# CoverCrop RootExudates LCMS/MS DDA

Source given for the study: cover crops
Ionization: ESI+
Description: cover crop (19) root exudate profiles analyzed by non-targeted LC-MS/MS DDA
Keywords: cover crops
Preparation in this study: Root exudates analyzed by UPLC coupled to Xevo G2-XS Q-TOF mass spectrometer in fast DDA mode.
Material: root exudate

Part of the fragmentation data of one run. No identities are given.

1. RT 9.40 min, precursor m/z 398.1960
93.0670	7
184.0150	6
205.0832	6
215.1492	9
239.0986	10
245.1491	9
269.1321	6
293.1854	11
315.2627	9
357.1420	100
357.1538	77
357.2828	17
358.1445	19
380.2619	12

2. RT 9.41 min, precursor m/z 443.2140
109.1071	12
167.1050	36
168.1041	9
169.1214	15
175.1139	8
189.0151	24
260.2008	9
315.1208	34
316.1209	12
317.1349	100
319.2366	10
330.1016	16
371.2217	11
435.8392	8

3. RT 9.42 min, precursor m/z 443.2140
140.0738	26
167.1052	71
187.0116	10
189.0174	13
227.0991	10
299.1288	13
315.1108	31
315.1336	33
316.1281	19
317.1381	100
318.1339	23
328.1583	10
329.1792	10
363.0446	23

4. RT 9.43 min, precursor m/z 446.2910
85.0615	45
123.1137	45
126.0517	51
147.0626	51
231.1431	64
241.1174	70
259.0037	74
277.1432	62
277.1901	51
282.0356	100
309.1558	51
327.0678	64
346.1631	51
386.2744	53

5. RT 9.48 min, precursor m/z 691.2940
192.1143	6
229.9677	17
284.9622	5
357.1309	5
357.1535	98
358.1503	6
420.9227	5
486.9116	5
499.0618	5
500.9320	5
633.0481	7
650.3572	8
656.4590	16
691.3015	100

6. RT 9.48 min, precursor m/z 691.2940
130.0415	5
149.0256	4
235.1768	5
337.0786	7
344.1664	7
357.1471	41
359.1638	4
360.1090	5
402.8254	4
448.2339	5
519.2553	7
589.9461	6
600.0007	6
691.3024	100

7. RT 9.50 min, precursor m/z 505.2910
281.0413	31
290.0771	72
323.1806	33
329.1382	36
357.2393	33
369.1073	100
381.1396	33
417.8997	46
424.1542	34
462.1834	87
465.0802	44
465.1048	36
487.2919	34
487.3214	61

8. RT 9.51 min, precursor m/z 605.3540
202.9671	42
297.2271	34
357.1680	35
384.1257	43
419.2193	60
437.2167	68
451.2278	43
473.1473	32
483.0626	32
483.2623	32
497.2652	38
501.4433	36
507.8819	100
559.3682	75

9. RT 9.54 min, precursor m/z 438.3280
111.0906	14
132.0996	33
132.1138	9
134.0337	24
315.1831	13
316.1861	15
357.1364	45
357.1541	100
357.3061	13
383.1920	12
394.2085	23
398.2047	9
399.0464	19
410.2132	11

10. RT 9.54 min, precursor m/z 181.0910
57.9374	14
95.0918	10
97.9691	6
98.9601	71
98.9666	100
98.9796	15
99.9368	12
99.9664	6
109.1105	27
129.0637	8
165.0753	6
166.0804	14
167.0742	8
181.0937	9

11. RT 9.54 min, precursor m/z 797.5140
280.8974	4
383.8350	4
437.0485	4
503.3576	10
512.2187	4
552.8898	4
583.0143	8
599.0161	5
612.2991	5
688.7853	5
709.4104	5
716.1047	13
716.8466	4
797.5244	100

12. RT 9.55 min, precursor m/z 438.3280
114.0928	7
132.1024	19
188.1590	16
239.9547	10
261.0494	13
280.1381	15
315.1895	14
337.2268	7
339.4221	9
357.1491	100
357.1688	23
358.1566	12
360.8382	7
397.4560	7

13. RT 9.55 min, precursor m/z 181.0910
58.9577	4
77.0447	12
79.0576	3
95.0823	3
98.9631	100
99.9630	11
103.9802	4
111.0760	3
135.0911	13
140.0558	7
165.0676	11
167.0795	8
167.0975	6
181.0885	5

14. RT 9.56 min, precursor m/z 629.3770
81.0305	39
235.0938	52
274.8709	37
315.1810	40
411.0392	35
415.1007	64
417.0723	35
489.7782	100
509.3182	47
542.2167	47
570.9476	63
583.2083	39
583.2866	52
592.4384	90

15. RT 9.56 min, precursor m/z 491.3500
91.0561	84
188.1539	67
208.1056	53
233.0926	44
242.1717	32
255.2445	51
277.0870	33
369.1038	33
369.1415	43
379.0199	35
385.1733	47
409.0860	35
409.2497	37
491.3503	100

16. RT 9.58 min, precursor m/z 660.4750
89.0598	16
89.0646	7
133.0866	100
141.1631	21
177.1110	47
177.1191	12
221.1331	11
265.1686	9
273.2534	7
415.2534	8
503.3065	12
517.2092	14
643.4644	31
644.4600	20

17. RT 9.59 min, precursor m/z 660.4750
89.0621	26
131.0711	7
133.0865	100
141.1682	12
175.1015	7
177.1124	26
177.1201	7
221.1370	12
265.1626	5
283.1864	6
415.2475	6
503.2982	7
503.3153	11
643.4654	26

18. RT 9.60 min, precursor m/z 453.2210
111.0411	15
112.1157	12
123.0379	23
138.0685	100
163.0718	11
210.0840	19
238.1184	44
239.1253	39
240.1363	19
267.1657	13
304.1554	13
331.1590	14
372.2112	14
411.2589	14

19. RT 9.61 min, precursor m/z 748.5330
89.0600	29
89.0647	30
133.0829	36
133.0891	90
177.1061	12
177.1168	45
229.2138	12
273.2373	25
397.2455	23
496.8613	16
591.3651	20
731.5233	60
731.5475	26
748.5356	100

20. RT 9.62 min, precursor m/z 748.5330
89.0559	6
89.0612	22
117.0937	10
133.0865	100
141.1665	15
177.1166	41
265.1598	9
265.1695	12
274.2640	6
421.2502	8
591.3447	7
591.3666	7
592.3724	26
731.5193	30

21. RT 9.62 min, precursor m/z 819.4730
232.0991	9
321.1394	11
380.9845	9
421.2322	100
421.2505	24
421.2673	7
422.2241	14
422.2444	26
502.5750	17
530.9916	8
556.2664	8
587.7869	10
638.3530	9
791.8186	8

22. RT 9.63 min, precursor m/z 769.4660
184.0719	1
290.9048	2
406.2769	2
412.1705	1
427.0905	1
451.0912	1
480.1141	1
636.3385	3
653.3997	1
680.4417	1
728.9456	1
729.8588	2
760.4257	3
769.4713	100

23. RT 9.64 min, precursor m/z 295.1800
91.0509	47
111.1223	44
121.1054	67
123.1164	95
126.9703	53
133.1040	59
135.1154	54
147.1167	52
149.1300	48
151.0122	71
175.1440	45
194.0724	42
245.2291	100
252.1215	49

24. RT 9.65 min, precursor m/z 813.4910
302.1799	2
455.2584	5
589.2924	2
630.3763	3
675.1674	2
700.3361	2
702.0131	2
731.9458	3
754.2639	2
772.2864	3
772.9749	2
773.1590	2
785.9386	10
813.5002	100

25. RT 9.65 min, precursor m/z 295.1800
91.0549	43
95.0839	38
109.1004	57
111.1250	32
116.0598	100
124.0287	44
133.1045	61
149.0652	52
149.1322	82
165.1601	32
196.0883	64
209.0854	36
211.0825	71
265.1611	35

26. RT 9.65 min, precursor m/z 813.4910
157.1017	7
198.1350	5
243.1320	14
334.1902	7
361.2684	12
626.8527	11
651.5633	7
662.9282	6
670.2401	6
690.9666	5
755.6993	6
780.0657	7
783.5506	7
813.4877	100

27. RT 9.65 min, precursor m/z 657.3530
117.9558	100
177.1160	83
188.1058	62
229.0788	62
233.1680	72
249.1107	79
343.0449	90
363.6559	62
395.1516	69
484.7978	79
517.2877	79
528.9565	86
559.0170	86
590.1661	69

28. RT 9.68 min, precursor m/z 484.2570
87.0495	39
133.0893	82
159.1174	48
193.9653	39
259.0844	36
273.2093	36
340.1599	39
351.2296	40
373.2647	42
385.8145	81
440.2368	46
444.2979	50
454.7861	100
462.7627	79

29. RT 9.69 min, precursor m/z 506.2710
73.0316	35
89.0631	28
133.0858	72
268.9948	22
332.7961	22
440.2480	35
440.2652	32
462.2895	30
462.7673	45
476.2862	28
476.7896	47
477.7999	32
484.2742	100
484.7864	30

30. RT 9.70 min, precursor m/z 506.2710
102.0642	68
124.0792	94
133.0794	70
271.0962	59
273.1042	62
298.0078	62
396.2358	70
409.2461	52
424.1461	70
462.2643	76
477.3029	64
484.2779	90
484.7750	100
506.2720	62

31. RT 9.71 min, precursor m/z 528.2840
89.0609	100
99.1143	19
111.0719	21
155.1019	20
175.1013	25
177.1077	34
197.0508	21
281.1321	27
373.2402	24
462.2700	22
506.2821	27
506.3031	40
524.0123	31
528.2830	52

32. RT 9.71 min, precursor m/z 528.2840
86.1051	34
89.0586	42
102.0657	40
102.0734	33
133.0874	85
163.0375	54
177.1173	38
239.1628	47
294.2356	44
337.1446	45
365.1598	46
499.8297	65
506.3002	100
506.7968	42

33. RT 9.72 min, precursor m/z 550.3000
87.0545	31
89.0593	46
89.0673	56
102.0700	100
124.0929	33
133.0811	83
189.0437	32
225.0878	46
298.1934	41
353.2201	43
379.1561	35
528.3077	35
528.7955	53
528.8132	57

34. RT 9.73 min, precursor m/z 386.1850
140.0065	52
143.0041	52
171.0361	55
197.0125	37
199.0254	37
201.0192	51
268.1259	38
269.1580	45
282.1320	69
324.0419	54
325.0023	57
329.1469	100
331.1452	42
345.1811	42

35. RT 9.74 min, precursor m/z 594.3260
124.0831	19
133.0889	21
155.1019	15
177.1131	25
199.1254	15
384.1991	11
409.1170	13
457.2594	17
562.3351	23
564.3383	12
564.3544	22
564.8393	38
572.3250	100
572.8342	32

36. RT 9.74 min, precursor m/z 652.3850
203.0349	52
439.2697	100
609.3757	68
611.2481	53
641.0624	51

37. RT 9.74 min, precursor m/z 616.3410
89.0519	14
133.0850	35
177.1185	33
211.1209	15
221.1318	16
267.1234	15
384.2025	18
400.0449	13
572.3116	17
572.3366	20
572.3643	42
594.3337	65
594.3528	52
594.8421	100

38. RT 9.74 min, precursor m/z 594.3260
89.0704	27
117.0915	44
133.0846	74
133.0918	60
155.1027	41
221.1360	51
290.1561	31
407.0640	55
427.2007	31
480.3130	39
564.8500	62
565.3679	37
572.3296	38
572.8376	100

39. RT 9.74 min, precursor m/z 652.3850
586.6527	100

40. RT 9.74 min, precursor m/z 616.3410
87.0466	11
102.0687	16
133.0848	19
155.0985	15
177.1142	12
265.1728	12
298.1508	11
401.1907	21
586.3618	36
586.8552	16
586.8739	20
587.3513	11
594.3411	100
594.8477	11

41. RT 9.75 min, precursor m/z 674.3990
80.0528	22
306.1606	30
383.2106	100

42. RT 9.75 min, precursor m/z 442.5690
267.1248	57
269.0171	100
275.0809	40
279.1803	46
291.1976	81
305.0339	53
310.2325	36
316.8798	37
348.0563	50
378.2293	50
383.1346	44
393.3181	40
401.1526	53
401.1876	51

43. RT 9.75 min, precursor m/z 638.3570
89.0595	27
102.0657	12
155.0987	11
199.1211	23
221.1364	28
222.1465	17
430.2749	16
431.2352	12
451.1787	14
484.7741	14
608.3862	25
616.3523	100
616.8303	12
616.8566	25

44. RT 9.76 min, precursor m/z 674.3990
177.1213	100

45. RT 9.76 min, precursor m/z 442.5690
101.1222	53
137.0466	53
186.1530	47
198.1590	47
201.0477	72
245.0551	55
277.0202	96
292.9690	100
315.1198	53
403.1809	53
407.2474	64
407.3126	53
428.8864	62
433.0843	53

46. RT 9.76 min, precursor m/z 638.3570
89.0567	59
133.0889	40
177.1113	41
177.1200	43
221.1413	52
403.3048	44
423.2319	40
429.1510	38
578.3416	44
579.3247	49
608.3928	39
608.8790	77
616.3583	100
616.8585	76

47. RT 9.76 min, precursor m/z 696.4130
102.0729	100
177.1156	74
639.3663	51

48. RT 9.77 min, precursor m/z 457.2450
85.0436	63
205.2069	100
230.1292	64
259.1227	68
261.2329	56
287.1745	63
334.1584	41
339.8114	64
343.1275	47
357.2426	53
372.8227	41
399.1930	41
429.3513	46
439.3041	42

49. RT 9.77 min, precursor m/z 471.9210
89.0611	46
109.1116	28
143.0584	27
266.1517	33
286.9994	45
317.6718	20
319.1420	20
331.2482	50
349.1361	55
349.1757	100
384.4440	20
415.1685	24
442.9149	23
455.3197	20

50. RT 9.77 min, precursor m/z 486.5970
85.0380	14
93.0696	24
100.0799	12
222.0515	15
238.9999	13
249.0150	15
288.1828	15
348.2101	14
364.1679	18
365.1497	100
369.3365	12
432.4439	15
451.8973	18
470.2742	18

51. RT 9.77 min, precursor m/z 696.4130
530.9955	1
696.4230	100

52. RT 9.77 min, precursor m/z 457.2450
69.0666	61
100.0752	46
105.0730	75
126.9770	64
185.0215	100
241.0743	57
257.2303	43
335.1494	71
335.1999	46
337.1872	50
399.1904	48
417.1687	46
424.1335	59
439.3586	75

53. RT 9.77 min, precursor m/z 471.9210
144.0760	53
155.0002	49
220.9800	55
222.9871	49
225.0734	49
329.1966	100
331.1560	52
332.1518	71
349.1364	84
350.1775	49
352.3637	63
391.1136	92
432.2313	57
441.1947	51

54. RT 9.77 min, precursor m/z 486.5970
111.1166	24
141.1645	36
204.1072	26
227.0391	24
277.0935	26
333.1075	26
363.1665	25
364.1552	28
365.1473	100
393.1587	58
405.1358	33
433.2515	31
442.2268	25
444.2689	35

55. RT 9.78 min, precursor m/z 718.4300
133.0876	1
177.1065	1
262.0215	1
401.2617	1
454.2922	1
519.2400	1
589.3120	1
606.9269	1
611.3558	1
645.9069	1
696.4214	2
718.4390	100

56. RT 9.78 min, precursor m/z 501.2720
118.0760	30
130.0490	33
139.1061	48
163.1441	43
171.1510	67
210.0946	100
212.9518	39
261.1371	43
297.1641	31
326.2392	74
418.3252	41
443.0550	31
451.2648	57
497.4537	31

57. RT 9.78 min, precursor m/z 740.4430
350.0999	1
371.1853	2
372.7865	1
472.2358	1
506.8088	1
513.0562	1
537.3354	3
566.9658	1
678.3877	1
682.9196	2
688.5703	1
703.9256	1
705.9473	1
740.4518	100

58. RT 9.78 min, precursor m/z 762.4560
337.0024	2
460.1817	2
465.2436	4
480.2873	2
515.9678	2
531.3115	2
564.8688	3
572.2551	4
595.2625	2
603.8389	3
647.4861	2
719.4293	3
720.9890	2
762.4631	100

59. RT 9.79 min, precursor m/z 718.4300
61.0289	2
133.0808	1
133.0954	2
171.0671	1
264.1833	1
323.1484	1
487.1198	1
515.2275	1
569.2248	1
588.8768	1
623.9527	1
674.3510	1
675.4068	1
718.4390	100

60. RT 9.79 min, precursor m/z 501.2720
144.0826	45
195.0986	63
209.7514	51
210.0890	97
210.0975	85
254.0915	100
254.1890	55
262.8149	43
357.1359	45
379.1491	49
419.0179	71
420.8981	67
424.7609	45
461.1535	49
